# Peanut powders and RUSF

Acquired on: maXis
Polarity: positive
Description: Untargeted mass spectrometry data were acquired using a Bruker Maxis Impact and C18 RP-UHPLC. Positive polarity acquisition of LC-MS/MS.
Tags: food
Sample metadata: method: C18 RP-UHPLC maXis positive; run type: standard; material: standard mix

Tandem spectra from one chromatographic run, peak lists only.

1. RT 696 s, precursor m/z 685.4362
- ++++ (60-100%): 685.4360

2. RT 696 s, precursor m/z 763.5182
- ++++ (60-100%): 101.0713
- +++ (25-60%): 226.9513
- ++ (5-25%): 90.9764	102.0739	132.9881	158.9637	216.9241	218.9224	352.8989
- + (0-5%): 362.9304

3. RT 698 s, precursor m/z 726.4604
- ++++ (60-100%): 685.4364
- +++ (25-60%): 686.4385
- ++ (5-25%): 687.4410

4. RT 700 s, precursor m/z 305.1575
- ++++ (60-100%): 305.1577
- ++ (5-25%): 107.9661	247.0918	303.1389

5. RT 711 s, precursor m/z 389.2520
- ++++ (60-100%): 389.2518
- ++ (5-25%): 387.2358
- + (0-5%): 132.9865	184.9797	250.9400	255.0508

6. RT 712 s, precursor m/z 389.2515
- ++++ (60-100%): 389.2513
- ++ (5-25%): 387.2333
- + (0-5%): 184.9804	323.1393

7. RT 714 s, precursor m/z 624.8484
- ++++ (60-100%): 622.0290
- ++ (5-25%): 216.9237	226.9525	540.0076	623.0328
- + (0-5%): 90.9783	158.9641	218.9202	477.9883

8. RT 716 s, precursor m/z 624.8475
- ++++ (60-100%): 622.0274
- ++ (5-25%): 90.9773	158.9654	216.9228	218.9220	226.9515	540.0078	623.0342

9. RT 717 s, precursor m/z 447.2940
- ++++ (60-100%): 447.2939
- ++ (5-25%): 90.9769	107.9681	158.9657	445.2778
- + (0-5%): 106.9522	175.9523	221.1198	243.9419	444.3463

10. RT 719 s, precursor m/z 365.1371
- ++++ (60-100%): 90.9772
- +++ (25-60%): 158.9642
- ++ (5-25%): 193.0805	207.0981	226.9524	305.1799	363.2097
- + (0-5%): 363.1732

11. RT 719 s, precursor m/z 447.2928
- ++++ (60-100%): 447.2928
- +++ (25-60%): 445.2754
- ++ (5-25%): 90.9764	107.9664	158.9649	175.0358
- + (0-5%): 123.0454	226.9529	277.1013	377.1869

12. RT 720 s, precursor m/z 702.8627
- ++++ (60-100%): 226.9521
- ++ (5-25%): 158.9636	200.9521	216.9234	294.9389	362.9257
- + (0-5%): 90.9764

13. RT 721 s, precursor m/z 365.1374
- ++++ (60-100%): 90.9774	158.9640
- +++ (25-60%): 226.9529
- ++ (5-25%): 179.0680	184.8899	237.1050	249.1125	307.1484	345.1674	365.1335

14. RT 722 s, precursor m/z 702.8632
- ++++ (60-100%): 226.9521
- +++ (25-60%): 158.9645
- ++ (5-25%): 216.9219	294.9421	362.9308
- + (0-5%): 90.9780

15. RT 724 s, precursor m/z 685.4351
- ++++ (60-100%): 685.4341
- ++ (5-25%): 226.9527
- + (0-5%): 90.9783	158.9654	200.9533	216.9263	243.9453	343.2253	410.8603	683.4333

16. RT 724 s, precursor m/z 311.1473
- ++++ (60-100%): 90.9771	107.9666	309.1305
- +++ (25-60%): 175.0353	226.9521

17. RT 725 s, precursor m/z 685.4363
- ++++ (60-100%): 685.4359
- ++ (5-25%): 158.9643	216.9227	226.9521
- + (0-5%): 175.9547	218.9188	243.9421	288.9271	683.4299	683.5977

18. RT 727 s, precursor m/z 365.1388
- ++++ (60-100%): 90.9769	158.9642
- +++ (25-60%): 226.9521
- ++ (5-25%): 123.0422	162.9989	179.0678	237.1109	363.1379	363.1679	365.1421

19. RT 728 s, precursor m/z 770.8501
- ++++ (60-100%): 226.9514
- ++ (5-25%): 158.9642	227.9548	294.9362	362.9272	430.9158
- + (0-5%): 90.9762

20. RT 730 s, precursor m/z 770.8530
- ++++ (60-100%): 226.9521
- ++ (5-25%): 158.9649	294.9395	362.9281	430.9122
- + (0-5%): 90.9772	227.9550	498.8985

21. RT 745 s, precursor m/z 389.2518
- ++++ (60-100%): 389.2513
- ++ (5-25%): 387.2372
- + (0-5%): 118.9727	184.9817	237.1091	331.1502	333.1678

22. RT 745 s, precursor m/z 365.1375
- ++++ (60-100%): 90.9774
- +++ (25-60%): 158.9642
- ++ (5-25%): 161.0219	162.9979	226.9528	237.1091	365.1406
- + (0-5%): 179.0676	307.1538	363.1755

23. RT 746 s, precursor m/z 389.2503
- ++++ (60-100%): 389.2511
- ++ (5-25%): 387.2386
- + (0-5%): 184.9794	323.1515	333.1619	387.1993

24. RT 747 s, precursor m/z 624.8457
- ++++ (60-100%): 622.0286
- +++ (25-60%): 623.0297
- ++ (5-25%): 158.9654	216.9220	226.9513	540.0103
- + (0-5%): 200.9518	218.9202

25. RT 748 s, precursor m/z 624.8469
- ++++ (60-100%): 622.0293
- ++ (5-25%): 158.9645	216.9225	226.9526	477.9880	540.0049	623.0310
- + (0-5%): 200.9538	393.9721

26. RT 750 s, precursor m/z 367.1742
- ++++ (60-100%): 179.0679	237.1082	324.3228	365.1319	365.1915
- +++ (25-60%): 90.9782	123.0430	307.1179	307.1447	321.1504

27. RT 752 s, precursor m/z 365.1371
- ++++ (60-100%): 90.9770	158.9639
- +++ (25-60%): 226.9504
- ++ (5-25%): 162.9971	209.0802	237.1139

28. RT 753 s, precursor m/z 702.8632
- ++++ (60-100%): 226.9523
- +++ (25-60%): 158.9644
- ++ (5-25%): 90.9771	294.9396	362.9271	430.9116

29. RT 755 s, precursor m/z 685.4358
- ++++ (60-100%): 685.4352
- ++ (5-25%): 158.9647	226.9512
- + (0-5%): 90.9770	200.9573	209.0795	216.9226	237.1098	243.9406	293.1392

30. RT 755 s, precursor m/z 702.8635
- ++++ (60-100%): 226.9517
- ++ (5-25%): 90.9780	158.9632	362.9262
- + (0-5%): 294.9390
